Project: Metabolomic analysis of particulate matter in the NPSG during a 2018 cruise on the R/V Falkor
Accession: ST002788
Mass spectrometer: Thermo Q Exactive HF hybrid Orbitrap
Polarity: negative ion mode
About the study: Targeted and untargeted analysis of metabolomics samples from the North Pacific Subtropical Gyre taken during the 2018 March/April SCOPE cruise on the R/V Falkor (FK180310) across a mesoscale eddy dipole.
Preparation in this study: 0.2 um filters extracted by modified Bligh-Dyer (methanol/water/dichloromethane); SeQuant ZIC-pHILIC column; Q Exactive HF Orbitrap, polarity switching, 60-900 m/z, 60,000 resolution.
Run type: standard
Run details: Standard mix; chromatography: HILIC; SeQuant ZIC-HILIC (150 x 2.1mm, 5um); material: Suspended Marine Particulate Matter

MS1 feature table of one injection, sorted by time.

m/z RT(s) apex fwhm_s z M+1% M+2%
138.019 1145 1.1e5 6 - - -
60.870 1146 5.8e5 21 - - -
84.008 1148 1.2e5 21 - - -
164.082 1148 1.1e5 8 - - -
60.974 1149 1.8e5 15 - - -
96.969 1149 1.2e5 11 - - -
150.959 1149 1.0e5 9 - - -
118.040 1150 7.3e5 9 - - -
175.062 1150 6.3e5 8 - - -
123.055 1150 6.0e5 35 - - -
133.051 1150 5.5e5 8 - - -
90.009 1150 5.0e5 7 - - -
202.073 1150 3.3e5 16 - - -
216.089 1150 2.5e5 9 - - -
173.082 1150 2.4e5 41 - - -
161.082 1150 1.6e5 8 - - -
164.065 1150 1.0e5 9 - - -
61.017 1152 5.0e5 6 - - -
61.027 1152 2.8e5 7 - - -
272.925 1152 1.3e5 11 - - -
61.010 1153 1.5e5 7 - - -
134.981 1154 4.7e5 58 - - -
99.044 1154 1.4e5 21 - - -
129.091 1154 1.2e5 57 - - -
61.004 1155 2.4e5 28 - - -
220.944 1155 1.3e5 14 - - -
60.870 1156 6.2e5 6 - - -
256.947 1156 1.7e5 46 - - -
127.039 1156 1.1e5 35 - - -
104.024 1157 1.1e5 5 - - -
173.977 1157 1.0e5 11 - - -
191.093 1158 1.8e5 3 - - -
94.004 1158 1.6e5 7 - - -
100.039 1158 1.4e5 5 - - -
135.030 1158 1.3e5 6 - - -
139.050 1159 1.4e5 9 - - -
110.024 1160 1.1e5 11 - - -
183.067 1161 1.2e5 20 - - -
176.046 1161 1.2e5 5 - - -
160.062 1161 1.1e5 6 - - -
